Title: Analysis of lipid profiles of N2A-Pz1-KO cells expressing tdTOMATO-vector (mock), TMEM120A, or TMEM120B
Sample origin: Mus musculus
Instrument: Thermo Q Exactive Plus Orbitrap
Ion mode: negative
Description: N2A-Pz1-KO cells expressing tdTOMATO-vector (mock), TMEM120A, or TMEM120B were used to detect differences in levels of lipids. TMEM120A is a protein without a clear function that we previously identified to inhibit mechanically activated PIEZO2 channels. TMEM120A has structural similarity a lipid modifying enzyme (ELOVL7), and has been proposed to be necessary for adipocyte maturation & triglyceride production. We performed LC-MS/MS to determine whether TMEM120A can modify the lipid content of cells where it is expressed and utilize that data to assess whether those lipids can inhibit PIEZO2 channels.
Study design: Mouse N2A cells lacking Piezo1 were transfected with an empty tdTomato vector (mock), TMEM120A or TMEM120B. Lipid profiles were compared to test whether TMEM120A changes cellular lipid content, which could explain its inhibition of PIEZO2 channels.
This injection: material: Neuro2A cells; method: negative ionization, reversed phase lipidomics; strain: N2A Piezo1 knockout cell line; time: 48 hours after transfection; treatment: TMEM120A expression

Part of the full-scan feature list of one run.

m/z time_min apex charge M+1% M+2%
826.5595 14.17 4.3e5 - - -
849.6018 14.18 4.8e5 - - -
1080.3150 14.18 4.4e5 1 49 -
818.6294 14.18 6.5e5 1 58 -
650.5726 14.18 6.3e5 - - -
872.6414 14.19 8.7e6 1 55 -
778.5776 14.19 1.0e6 1 52 -
716.5607 14.19 3.7e5 1 43 -
807.6334 14.24 3.9e6 1 28 6
381.3736 14.24 8.4e5 1 30 -
555.4419 14.24 4.5e5 1 40 -
856.6469 14.24 4.5e5 1 55 -
857.6784 14.24 3.2e5 1 55 15
860.6417 14.25 6.5e5 1 58 17
898.6570 14.25 5.9e5 - - -
888.6339 14.25 3.2e5 - - -
625.5050 14.26 9.5e5 1 39 -
806.6301 14.27 7.6e6 - - -
770.5732 14.27 3.6e6 1 49 14
1119.2956 14.28 4.3e5 - - -
946.3374 14.28 3.3e5 1 38 -
899.6603 14.30 3.5e5 - - -
1118.2922 14.30 9.2e5 - - -
465.4675 14.30 3.1e5 1 37 -
651.5204 14.31 9.4e5 1 40 -
832.6451 14.32 1.4e7 1 53 15
754.5786 14.32 1.5e6 1 47 13
847.6845 14.32 3.4e5 - - -
623.5733 14.33 8.5e5 - - -
914.6490 14.34 6.2e5 - - -
704.5616 14.34 5.7e5 - - -
842.6762 14.35 4.4e5 1 48 13
730.5764 14.37 8.6e6 1 45 -
845.6787 14.37 2.1e6 1 58 -
624.5768 14.37 3.4e5 - - -
796.5887 14.37 7.3e5 1 58 -
646.5644 14.38 7.3e5 1 36 -
915.6525 14.38 3.2e5 - - -
567.5470 14.40 4.6e5 1 38 12
871.6940 14.41 4.0e6 1 54 -
876.6635 14.41 1.1e6 - - -
780.5935 14.41 5.3e5 - - -
701.5374 14.41 5.2e5 - - -
858.6628 14.42 1.3e6 1 56 -
677.5378 14.42 4.2e5 - - -
868.6914 14.43 3.8e5 1 52 -
874.6571 14.43 6.6e6 1 54 -
652.5884 14.43 2.3e6 1 46 11
687.5795 14.43 1.1e6 - - -
572.4320 14.43 4.2e5 1 43 -
756.5941 14.46 1.6e6 1 50 13
395.3893 14.47 4.9e6 1 29 4
688.5828 14.47 4.9e5 1 25 -
655.5629 14.47 4.3e5 - - -
956.6614 14.47 3.5e5 1 57 -
421.4050 14.48 9.9e5 1 34 -
773.5921 14.48 6.5e5 - - -
671.5268 14.48 3.1e5 - - -
627.5207 14.49 2.3e6 1 42 -
772.5889 14.50 1.4e6 - - -
727.5739 14.50 4.7e5 1 45 14
900.6725 14.51 2.4e6 1 56 -
798.6042 14.51 6.9e5 - - -
678.6057 14.52 1.4e6 1 48 -
859.6945 14.52 5.2e5 - - -
479.4832 14.54 4.6e5 1 36 -
799.6075 14.54 3.6e5 - - -
704.6210 14.55 1.6e6 1 51 13
681.5802 14.55 3.8e5 - - -
697.5440 14.55 3.6e5 - - -
491.4831 14.56 4.7e5 1 45 -
629.4920 14.56 3.2e5 - - -
926.6877 14.56 3.3e5 1 54 -
653.5361 14.57 4.7e6 1 43 11
493.4987 14.58 1.0e6 - - -
834.6614 14.61 1.9e6 1 49 16
732.5935 14.61 3.5e5 1 51 17
679.5534 14.62 3.1e6 - - -
494.5021 14.62 3.6e5 1 18 -
860.6786 14.64 2.8e6 1 55 -
703.5530 14.64 2.3e6 1 51 -
680.5568 14.64 1.4e6 1 28 -
870.7073 14.64 1.1e6 1 44 12
758.6095 14.65 3.0e6 1 47 13
873.7098 14.66 4.0e6 1 54 -
1027.6042 14.67 9.1e5 1 57 19
969.7568 14.68 5.1e5 1 68 -
651.6046 14.68 3.2e5 1 43 -
566.5519 14.69 4.6e5 - - -
877.6754 14.69 4.0e5 - - -
1043.5988 14.69 3.4e5 - - -
875.7161 14.69 6.5e5 - - -
692.6212 14.69 4.1e5 1 50 -
886.6935 14.69 3.5e5 1 56 -
595.5781 14.70 6.5e6 1 42 8
598.5526 14.70 3.9e5 - - -
784.6250 14.72 5.5e5 - - -
529.4622 14.75 7.4e6 1 39 7
680.6214 14.75 4.2e6 1 44 11
902.6882 14.75 3.3e6 - - -
715.6104 14.75 1.3e6 1 51 12
685.5638 14.75 5.9e5 1 46 -
621.5938 14.75 3.3e5 1 38 -
656.5752 14.75 4.4e5 1 48 44
995.7719 14.75 3.6e5 1 62 -
903.6917 14.77 1.7e6 - - -
683.5958 14.77 1.1e6 1 35 -
800.6196 14.77 7.7e5 - - -
928.7034 14.78 1.6e6 1 56 -
710.6145 14.79 6.9e5 1 27 -
705.5689 14.81 1.4e6 1 48 -
682.5924 14.81 8.3e5 - - -
801.6229 14.81 4.1e5 - - -
450.4396 14.81 3.4e5 - - -
706.6366 14.81 7.8e6 1 48 13
709.6110 14.81 1.4e6 - - -
423.4206 14.81 1.2e6 1 33 5
768.6536 14.81 3.9e5 - - -
655.5518 14.82 3.2e6 1 43 -
527.4466 14.83 1.7e6 1 41 -
850.6366 14.83 6.6e5 1 58 -
826.6348 14.83 3.2e5 1 65 -
449.4363 14.84 1.1e6 - - -
681.5691 14.85 4.5e6 1 46 11
955.6434 14.87 1.3e6 1 51 -
998.7909 14.87 4.9e5 1 37 -
1055.6348 14.88 4.6e6 1 55 16
1071.6321 14.88 1.3e6 1 54 16
1155.6288 14.88 5.0e5 1 57 -
533.5298 14.88 3.2e5 1 40 -
1058.6094 14.88 8.4e5 1 54 -
694.6369 14.89 9.4e5 1 51 12
997.7875 14.89 7.1e5 - - -
787.6436 14.89 4.2e5 - - -
699.4801 14.89 3.2e5 2 83 -
535.5455 14.90 7.8e5 1 37 10
707.5845 14.91 1.7e6 - - -
862.6944 14.91 7.9e5 1 55 16
521.5299 14.91 4.0e5 - - -
888.7092 14.92 8.3e5 - - -
786.6405 14.92 7.9e5 - - -
712.9892 14.92 3.2e5 - - -
594.5829 14.94 1.3e6 1 33 -
708.5879 14.94 8.7e5 1 24 -
609.5945 14.94 5.9e5 1 47 12
889.7126 14.94 4.7e5 - - -
626.5840 14.95 1.6e6 1 42 10
685.6265 14.95 9.4e5 - - -
599.5649 14.95 6.0e5 1 43 30
623.6098 14.96 3.6e7 1 43 9
904.7041 14.98 1.1e6 1 64 21
828.6502 14.98 7.3e5 - - -
685.6114 14.99 4.6e5 - - -
770.6693 15.01 5.4e5 1 53 16
708.6521 15.01 9.5e6 1 49 12
684.6081 15.01 9.1e5 - - -
930.7189 15.02 3.1e6 1 61 20
686.6294 15.02 4.1e5 - - -
829.6536 15.02 3.7e5 1 40 -
711.6266 15.03 1.6e6 1 46 -
713.5946 15.03 8.0e5 1 49 11
713.9969 15.04 3.3e5 - - -
956.7367 15.05 6.1e5 - - -
637.6250 15.05 3.8e5 1 43 -
683.5846 15.06 1.3e6 1 46 10
713.4948 15.07 3.6e5 1 48 -
957.7400 15.09 3.8e5 - - -
477.4674 15.11 2.2e6 1 34 -
709.5999 15.11 1.2e6 1 46 -
287.9942 15.12 8.5e5 - - -
451.4519 15.12 4.1e5 1 29 -
735.6128 15.15 4.2e5 1 52 15
890.7252 15.17 3.6e5 1 54 -
563.5772 15.17 3.2e5 1 50 14
577.5928 15.19 5.8e5 - - -
651.6408 15.19 3.5e5 1 42 14
288.0305 15.24 5.3e5 - - -
933.7384 15.24 3.6e5 - - -
795.6319 15.26 5.2e5 - - -
958.7524 15.28 1.0e6 1 61 -
711.6153 15.31 8.2e5 1 45 12
741.6257 15.32 3.2e5 - - -
737.6309 15.33 9.2e5 1 54 13
505.4987 15.39 2.5e6 1 37 7
763.6483 15.40 3.2e5 - - -
619.6402 15.45 4.2e5 1 48 -
986.7834 15.52 4.4e5 1 65 21
739.6466 15.55 1.3e6 1 51 13
765.6640 15.58 8.7e5 1 53 -
533.5299 15.65 4.8e5 1 40 7
818.7626 15.68 7.5e5 1 57 -
844.7802 15.74 3.7e5 1 58 19
767.6797 15.82 6.8e5 1 54 15
793.6951 15.85 3.7e5 1 50 15
846.7959 15.93 4.9e5 - - -
965.8068 16.26 4.3e5 1 69 -
928.8725 16.54 3.8e5 - - -
993.8375 16.58 3.7e5 1 67 -
242.1762 17.51 3.9e5 - - -
206.0070 17.52 1.9e6 1 7 2
265.0482 17.52 1.2e6 - - -
343.0876 17.52 5.8e5 - - -
204.0359 18.75 4.7e5 - - -
365.2672 19.71 5.0e5 - - -
203.0326 20.42 4.3e6 - - -
337.2360 20.45 5.6e5 - - -
285.0356 21.48 1.0e6 1 12 -
367.0386 22.12 6.4e5 1 16 -
449.0417 22.14 4.6e5 1 17 -
280.9786 22.16 3.5e5 - - -
362.9816 22.18 3.7e5 - - -
619.0199 22.22 5.5e5 1 18 4
455.0134 22.22 8.7e5 - - -
701.0240 22.22 4.3e5 1 19 6
373.0104 22.23 1.1e6 - - -
305.0230 22.24 1.2e7 1 9 2
469.0291 22.24 4.2e6 1 13 3
551.0317 22.24 2.8e6 1 15 4
633.0354 22.24 1.6e6 1 16 5
291.0074 22.24 1.2e6 1 8 2
715.0394 22.24 1.1e6 1 20 5
537.0162 22.24 8.1e5 1 16 4
485.0030 22.24 5.7e5 1 15 7
797.0435 22.24 4.1e5 1 24 7
223.0200 22.25 8.5e6 1 7 1
387.0260 22.25 7.4e6 1 11 2
567.0062 22.25 4.3e5 1 20 6
320.9969 22.26 8.3e5 - - -
403.0000 22.26 7.1e5 1 12 10
365.0315 22.26 4.2e5 1 12 -
283.0285 22.28 8.6e5 1 6 14
447.0346 22.29 3.2e5 1 26 -
788.5473 22.35 3.3e5 1 45 13
201.0256 22.59 2.3e6 1 7 15
202.0264 22.60 3.2e5 - - -
